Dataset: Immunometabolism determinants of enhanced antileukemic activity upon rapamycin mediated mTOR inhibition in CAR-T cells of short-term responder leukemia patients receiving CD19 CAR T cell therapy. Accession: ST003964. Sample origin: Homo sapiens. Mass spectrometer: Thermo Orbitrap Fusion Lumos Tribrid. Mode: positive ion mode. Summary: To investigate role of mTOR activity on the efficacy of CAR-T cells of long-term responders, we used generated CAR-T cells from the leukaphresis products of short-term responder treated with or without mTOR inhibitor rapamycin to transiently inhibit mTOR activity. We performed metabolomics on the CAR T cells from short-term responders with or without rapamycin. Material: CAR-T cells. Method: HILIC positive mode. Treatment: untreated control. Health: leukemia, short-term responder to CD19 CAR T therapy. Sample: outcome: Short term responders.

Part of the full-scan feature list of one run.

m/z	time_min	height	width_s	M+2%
267.0264	11.91	2.3e5	8	-
245.0446	11.91	2.0e5	7	-
166.0532	11.91	2.0e5	10	-
118.1227	11.92	1.5e6	31	-
310.9993	11.92	1.9e5	5	-
318.0650	11.92	1.5e5	4	-
124.0869	11.93	4.4e5	3	-
203.0526	11.94	7.8e5	3	-
150.0138	11.94	3.3e5	6	-
383.1159	11.94	1.4e5	2	-
279.0389	11.94	1.3e5	5	-
162.9070	11.94	1.3e5	8	-
106.0499	11.95	4.6e5	7	-
80.9478	11.95	1.4e5	7	-
255.1010	11.96	7.9e5	5	-
277.0829	11.96	3.8e5	5	-
220.0194	11.96	2.9e5	4	-
164.9300	11.96	2.3e5	8	-
299.0648	11.96	1.4e5	5	-
354.0787	11.96	1.3e5	5	-
146.9804	11.97	1.3e6	14	-
282.9498	11.97	1.2e5	23	-
125.1073	11.98	6.3e5	8	-
124.0869	11.98	5.0e5	4	-
87.0553	11.99	3.7e5	3	-
296.9838	11.99	1.6e5	11	-
83.0604	12.01	1.2e6	10	-
331.0601	12.01	2.6e5	8	-
303.0613	12.01	1.2e5	8	-
138.0914	12.01	1.2e5	84	-
102.1277	12.02	7.1e5	26	-
124.0869	12.02	4.7e5	2	-
414.0625	12.02	3.1e5	5	-
155.0428	12.02	2.2e5	6	-
392.0806	12.02	1.6e5	4	-
198.0527	12.03	8.4e5	4	-
106.0863	12.03	6.7e5	5	-
195.0030	12.03	6.0e5	4	-
453.1008	12.03	4.5e5	4	-
87.0553	12.03	4.1e5	2	-
